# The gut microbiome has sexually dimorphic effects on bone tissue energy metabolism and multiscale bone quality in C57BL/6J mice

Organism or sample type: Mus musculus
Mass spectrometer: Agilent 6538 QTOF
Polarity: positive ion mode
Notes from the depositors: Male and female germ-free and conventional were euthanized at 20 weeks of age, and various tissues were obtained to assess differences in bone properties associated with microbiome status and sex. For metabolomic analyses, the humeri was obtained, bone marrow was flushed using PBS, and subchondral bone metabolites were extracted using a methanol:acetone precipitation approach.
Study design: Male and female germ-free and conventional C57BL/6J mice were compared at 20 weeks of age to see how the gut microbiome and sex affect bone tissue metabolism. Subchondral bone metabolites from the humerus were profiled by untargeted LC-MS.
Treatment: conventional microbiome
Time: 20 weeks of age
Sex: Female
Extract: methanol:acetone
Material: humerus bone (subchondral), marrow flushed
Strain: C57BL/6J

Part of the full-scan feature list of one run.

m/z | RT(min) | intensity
289.155 | 0.09 | 8.5e2
104.958 | 0.17 | 3.1e3
204.058 | 0.17 | 2.5e3
146.999 | 0.17 | 1.9e3
540.887 | 0.17 | 1.6e3
243.936 | 0.19 | 3.6e3
974.800 | 0.19 | 3.6e3
216.918 | 0.19 | 3.5e3
245.095 | 0.19 | 3.2e3
291.116 | 0.19 | 2.9e3
274.058 | 0.19 | 2.7e3
104.104 | 0.19 | 2.5e3
284.326 | 0.19 | 2.0e3
298.022 | 0.19 | 1.9e3
1110.777 | 0.19 | 1.6e3
336.918 | 0.19 | 1.5e3
744.858 | 0.19 | 1.4e3
332.325 | 0.19 | 1.4e3
164.139 | 0.21 | 4.6e3
107.070 | 0.21 | 3.9e3
906.813 | 0.21 | 3.8e3
111.088 | 0.21 | 2.9e3
447.894 | 0.21 | 2.4e3
147.087 | 0.21 | 2.1e3
787.831 | 0.21 | 1.9e3
431.060 | 0.21 | 1.8e3
583.873 | 0.21 | 1.8e3
268.257 | 0.21 | 1.8e3
214.136 | 0.24 | 6.6e3
130.155 | 0.24 | 5.1e3
215.119 | 0.24 | 2.9e3
139.100 | 0.24 | 2.0e3
204.053 | 0.24 | 2.0e3
507.324 | 0.24 | 1.4e3
200.945 | 0.24 | 1.4e3
337.097 | 0.24 | 1.3e3
120.983 | 0.26 | 6.5e3
305.148 | 0.26 | 4.9e3
1042.787 | 0.26 | 2.0e3
252.959 | 0.26 | 2.0e3
719.843 | 0.26 | 1.9e3
349.176 | 0.26 | 1.8e3
227.027 | 0.26 | 1.6e3
231.053 | 0.28 | 3.8e3
198.121 | 0.28 | 3.4e3
389.243 | 0.28 | 2.1e3
515.882 | 0.28 | 2.1e3
217.041 | 0.28 | 2.1e3
676.864 | 0.28 | 1.8e3
131.959 | 0.30 | 4.8e3
298.965 | 0.30 | 4.3e3
146.978 | 0.30 | 3.1e3
291.110 | 0.30 | 3.0e3
101.114 | 0.30 | 2.2e3
262.129 | 0.30 | 2.0e3
556.848 | 0.30 | 1.2e3
161.013 | 0.33 | 3.3e3
106.062 | 0.33 | 3.3e3
128.140 | 0.33 | 2.7e3
331.204 | 0.33 | 2.1e3
120.078 | 0.33 | 2.1e3
171.182 | 0.33 | 2.0e3
245.127 | 0.33 | 1.8e3
104.012 | 0.33 | 1.6e3
176.062 | 0.35 | 5.1e3
176.141 | 0.35 | 4.4e3
256.957 | 0.35 | 3.9e3
289.119 | 0.35 | 3.1e3
252.965 | 0.35 | 2.4e3
312.033 | 0.35 | 2.1e3
163.125 | 0.35 | 1.7e3
268.958 | 0.37 | 3.9e3
104.958 | 0.37 | 3.1e3
227.158 | 0.37 | 2.6e3
213.007 | 0.37 | 2.6e3
176.025 | 0.37 | 2.1e3
200.950 | 0.37 | 1.8e3
135.102 | 0.39 | 2.8e3
298.022 | 0.39 | 2.2e3
146.999 | 0.39 | 1.5e3
255.054 | 0.42 | 4.1e3
289.155 | 0.42 | 3.5e3
106.955 | 0.42 | 1.8e3
320.949 | 0.42 | 1.4e3
379.907 | 0.42 | 1.3e3
144.977 | 0.44 | 6.6e3
230.979 | 0.44 | 2.0e3
254.244 | 0.44 | 1.9e3
122.160 | 0.46 | 3.4e3
311.923 | 0.46 | 1.6e3
151.126 | 0.49 | 3.4e3
139.121 | 0.49 | 2.2e3
311.002 | 0.49 | 1.5e3
366.956 | 0.49 | 1.3e3
540.903 | 0.49 | 1.3e3
291.116 | 0.51 | 3.1e3
165.009 | 0.51 | 2.1e3
203.061 | 0.51 | 1.7e3
213.144 | 0.53 | 1.6e3
676.854 | 0.53 | 1.6e3
104.012 | 0.53 | 1.1e3
133.980 | 0.55 | 2.2e3
102.187 | 0.55 | 2.2e3
133.956 | 0.55 | 2.0e3
288.150 | 0.55 | 2.0e3
315.187 | 0.55 | 1.6e3
104.958 | 0.58 | 2.6e3
295.936 | 0.58 | 1.9e3
273.160 | 0.58 | 1.8e3
198.125 | 0.60 | 3.8e3
315.088 | 0.60 | 1.7e3
177.010 | 0.60 | 1.4e3
106.901 | 0.60 | 1.3e3
188.026 | 0.62 | 3.1e3
204.058 | 0.62 | 2.3e3
198.993 | 0.62 | 1.9e3
139.104 | 0.62 | 1.5e3
107.965 | 0.64 | 5.3e3
319.145 | 0.64 | 3.5e3
178.154 | 0.64 | 1.8e3
215.139 | 0.64 | 1.7e3
295.087 | 0.67 | 6.0e3
231.053 | 0.67 | 3.8e3
233.072 | 0.67 | 2.0e3
174.010 | 0.67 | 1.2e3
118.120 | 0.71 | 7.1e3
217.077 | 0.71 | 2.4e3
284.326 | 0.71 | 1.9e3
149.110 | 0.71 | 1.8e3
175.030 | 0.73 | 4.6e3
295.147 | 0.73 | 3.5e3
190.039 | 0.73 | 3.1e3
160.031 | 0.73 | 2.6e3
254.244 | 0.73 | 1.9e3
267.113 | 0.73 | 1.6e3
262.129 | 0.73 | 1.5e3
260.044 | 0.73 | 1.4e3
288.074 | 0.76 | 1.4e3
192.155 | 0.78 | 2.2e3
425.281 | 0.85 | 5.4e3
453.312 | 0.87 | 3.3e3
641.331 | 2.35 | 6.4e3
956.639 | 2.39 | 6.8e3
974.772 | 2.44 | 6.8e3
991.766 | 2.46 | 6.5e3
311.923 | 2.55 | 6.2e3
369.379 | 2.57 | 5.8e3
957.782 | 2.60 | 6.6e3
121.102 | 2.62 | 6.4e3
855.813 | 2.64 | 6.5e3
940.791 | 2.66 | 6.6e3
313.048 | 2.80 | 6.4e3
147.087 | 2.87 | 7.2e3
447.997 | 2.87 | 6.9e3
515.985 | 2.89 | 7.2e3
532.973 | 2.89 | 6.3e3
124.175 | 2.91 | 6.5e3
344.164 | 2.94 | 7.1e3
160.127 | 2.98 | 7.1e3
379.188 | 3.03 | 7.1e3
174.221 | 3.03 | 6.1e3
617.340 | 3.05 | 6.1e3
1017.642 | 3.07 | 5.6e3
176.150 | 3.07 | 5.4e3
431.002 | 3.12 | 6.2e3
598.391 | 3.19 | 6.4e3
172.130 | 3.21 | 5.6e3
521.252 | 3.23 | 6.8e3
584.377 | 3.28 | 5.1e3
130.120 | 3.30 | 5.7e3
423.211 | 3.30 | 5.2e3
595.850 | 3.30 | 5.2e3
151.126 | 3.35 | 5.4e3
566.979 | 3.37 | 5.6e3
548.353 | 3.39 | 6.5e3
352.988 | 3.39 | 6.1e3
131.959 | 3.39 | 5.7e3
176.141 | 3.39 | 5.5e3
550.620 | 3.41 | 4.2e3
620.402 | 3.44 | 7.0e3
608.969 | 3.44 | 5.4e3
540.878 | 3.44 | 5.2e3
243.019 | 3.46 | 7.1e3
294.932 | 3.46 | 5.6e3
606.389 | 3.46 | 5.1e3
603.335 | 3.46 | 4.6e3
608.866 | 3.48 | 6.5e3
702.859 | 3.50 | 4.9e3
556.856 | 3.53 | 5.4e3
692.827 | 3.53 | 5.1e3
580.315 | 3.53 | 4.9e3
598.331 | 3.55 | 5.6e3
617.357 | 3.55 | 5.3e3
715.361 | 3.55 | 4.9e3
628.398 | 3.55 | 4.0e3
135.102 | 3.57 | 6.3e3
114.088 | 3.57 | 4.7e3
164.139 | 3.57 | 4.2e3
131.062 | 3.60 | 5.4e3
106.062 | 3.60 | 5.3e3
107.070 | 3.62 | 7.1e3
642.415 | 3.62 | 5.7e3
155.050 | 3.62 | 5.2e3
196.860 | 3.64 | 5.8e3
264.850 | 3.64 | 5.8e3
392.792 | 3.64 | 5.5e3
138.904 | 3.66 | 4.3e3
258.812 | 3.69 | 4.5e3
104.492 | 3.71 | 5.8e3
222.864 | 3.73 | 5.7e3
104.520 | 3.73 | 5.3e3
408.763 | 3.73 | 4.3e3
402.822 | 3.73 | 3.1e3
104.481 | 3.75 | 5.8e3
232.149 | 3.82 | 5.4e3
602.328 | 3.82 | 5.1e3
604.318 | 3.82 | 4.8e3
101.058 | 3.82 | 4.0e3
416.797 | 3.82 | 2.8e3
223.140 | 3.85 | 7.1e3
114.088 | 3.85 | 4.5e3
162.109 | 3.85 | 3.6e3
282.043 | 3.87 | 6.5e3
104.378 | 3.87 | 6.1e3
410.847 | 3.87 | 3.7e3
318.164 | 3.89 | 5.6e3
426.825 | 3.89 | 4.9e3
292.208 | 3.91 | 4.2e3
314.187 | 3.94 | 6.7e3
248.866 | 3.94 | 5.9e3
192.121 | 3.94 | 4.3e3
410.854 | 3.96 | 4.5e3
352.890 | 3.96 | 3.9e3
164.139 | 3.98 | 4.8e3
546.823 | 3.98 | 3.5e3
284.179 | 4.00 | 3.4e3
194.161 | 4.03 | 3.2e3
176.035 | 4.05 | 6.0e3
192.010 | 4.05 | 3.6e3
420.882 | 4.07 | 5.6e3
694.430 | 4.07 | 4.6e3
104.435 | 4.07 | 3.1e3
295.930 | 4.09 | 5.2e3
126.019 | 4.12 | 5.0e3
680.433 | 4.14 | 5.4e3
624.837 | 4.21 | 5.7e3
104.317 | 4.21 | 4.8e3
135.102 | 4.21 | 4.0e3
104.958 | 4.21 | 3.6e3
352.897 | 4.23 | 5.5e3
200.950 | 4.23 | 5.1e3
430.908 | 4.25 | 7.0e3
488.867 | 4.25 | 4.4e3
174.934 | 4.28 | 7.1e3
776.790 | 4.28 | 5.5e3
724.778 | 4.28 | 5.0e3
912.765 | 4.28 | 3.1e3
572.824 | 4.30 | 5.6e3
104.406 | 4.30 | 3.6e3
854.806 | 4.30 | 3.0e3
654.379 | 4.32 | 7.1e3
708.800 | 4.32 | 6.1e3
436.856 | 4.32 | 6.1e3
556.856 | 4.32 | 5.6e3
692.827 | 4.32 | 5.5e3
362.924 | 4.32 | 5.3e3
802.797 | 4.32 | 4.4e3
928.737 | 4.32 | 3.8e3
734.802 | 4.34 | 4.9e3
514.872 | 4.34 | 4.4e3
802.788 | 4.34 | 4.2e3
151.126 | 4.34 | 3.5e3
370.175 | 4.37 | 6.9e3
504.843 | 4.37 | 4.2e3
718.826 | 4.37 | 4.2e3
696.429 | 4.39 | 5.7e3
666.822 | 4.39 | 4.7e3
682.794 | 4.39 | 4.2e3
886.756 | 4.39 | 4.0e3
860.753 | 4.39 | 3.9e3
588.799 | 4.39 | 3.9e3
818.770 | 4.39 | 3.8e3
394.869 | 4.41 | 7.2e3
572.833 | 4.41 | 5.9e3
598.833 | 4.41 | 5.7e3
582.856 | 4.41 | 5.6e3
652.397 | 4.41 | 5.3e3
656.792 | 4.41 | 4.2e3
530.847 | 4.41 | 4.1e3
614.810 | 4.41 | 4.0e3
954.742 | 4.41 | 3.4e3
808.740 | 4.41 | 3.3e3
190.908 | 4.44 | 7.1e3
640.812 | 4.44 | 5.4e3
478.830 | 4.44 | 5.4e3
750.783 | 4.44 | 4.8e3
131.959 | 4.44 | 4.7e3
337.902 | 4.44 | 4.3e3
870.781 | 4.44 | 3.7e3
260.892 | 4.44 | 3.5e3
104.428 | 4.46 | 5.2e3
103.092 | 4.46 | 5.1e3
169.168 | 4.48 | 6.9e3
105.150 | 4.48 | 6.7e3
223.140 | 4.48 | 6.3e3
141.134 | 4.48 | 5.7e3
162.109 | 4.48 | 5.5e3
314.187 | 4.48 | 4.2e3
128.140 | 4.53 | 6.6e3
830.495 | 4.57 | 5.1e3
126.019 | 4.57 | 5.0e3
139.910 | 4.57 | 4.8e3
400.174 | 4.59 | 4.6e3
214.136 | 4.62 | 5.2e3
690.878 | 4.64 | 4.2e3
101.114 | 4.66 | 6.0e3
113.105 | 4.69 | 6.3e3
240.241 | 4.69 | 6.1e3
365.100 | 4.71 | 5.0e3
354.204 | 4.75 | 6.5e3
852.480 | 4.78 | 5.9e3
261.128 | 4.78 | 4.9e3
229.149 | 4.80 | 6.1e3
808.473 | 4.80 | 5.6e3
124.435 | 4.82 | 3.7e3
124.412 | 4.82 | 3.6e3
147.087 | 4.84 | 4.9e3
704.409 | 4.87 | 6.5e3
214.003 | 4.87 | 5.0e3
738.493 | 4.91 | 6.9e3
732.579 | 4.91 | 5.5e3
179.997 | 4.93 | 5.3e3
676.520 | 4.93 | 3.8e3
692.516 | 4.98 | 6.5e3
415.208 | 4.98 | 4.7e3
243.057 | 4.98 | 3.9e3
167.048 | 5.00 | 5.7e3
272.793 | 5.00 | 2.4e3
101.114 | 5.03 | 3.8e3
365.100 | 5.03 | 3.7e3
124.501 | 5.03 | 2.5e3
726.417 | 5.05 | 4.2e3
130.155 | 5.05 | 3.5e3
114.088 | 5.07 | 3.5e3
124.454 | 5.07 | 2.6e3
718.434 | 5.09 | 6.2e3
453.164 | 5.09 | 4.6e3
180.899 | 5.09 | 3.2e3
198.125 | 5.09 | 2.4e3
828.502 | 5.12 | 7.1e3
124.311 | 5.12 | 4.2e3
742.430 | 5.12 | 3.6e3
165.985 | 5.12 | 2.8e3
138.904 | 5.12 | 2.3e3
305.148 | 5.12 | 2.1e3
205.063 | 5.14 | 5.5e3
371.320 | 5.14 | 4.9e3
839.552 | 5.16 | 2.2e3
837.536 | 5.18 | 6.6e3
858.517 | 5.18 | 4.3e3
116.102 | 5.18 | 3.5e3
530.279 | 5.18 | 2.7e3
124.435 | 5.18 | 2.7e3
343.287 | 5.21 | 6.5e3
124.481 | 5.21 | 2.3e3
102.088 | 5.23 | 3.2e3
315.088 | 5.23 | 3.1e3
283.833 | 5.23 | 2.3e3
740.451 | 5.25 | 4.4e3
365.273 | 5.25 | 3.7e3
840.563 | 5.25 | 3.1e3
124.578 | 5.25 | 1.8e3
771.507 | 5.28 | 2.3e3
258.812 | 5.30 | 4.1e3
151.126 | 5.30 | 1.8e3
814.546 | 5.32 | 3.8e3
577.512 | 5.32 | 2.8e3
834.509 | 5.32 | 2.5e3
415.208 | 5.32 | 1.9e3
749.516 | 5.32 | 1.8e3
196.860 | 5.34 | 3.2e3
791.554 | 5.34 | 3.1e3
272.793 | 5.34 | 1.9e3
447.761 | 5.37 | 6.2e3
893.463 | 5.37 | 6.0e3
872.534 | 5.37 | 5.0e3
788.534 | 5.37 | 4.7e3
900.564 | 5.37 | 4.4e3
461.778 | 5.37 | 4.3e3
439.747 | 5.37 | 1.8e3
199.985 | 5.39 | 2.0e3
256.818 | 5.41 | 7.1e3
124.214 | 5.41 | 4.2e3
449.146 | 5.41 | 2.4e3
790.547 | 5.43 | 6.6e3
124.253 | 5.43 | 3.8e3
475.321 | 5.46 | 3.0e3
124.361 | 5.46 | 2.9e3
177.024 | 5.46 | 2.3e3
191.038 | 5.48 | 6.6e3
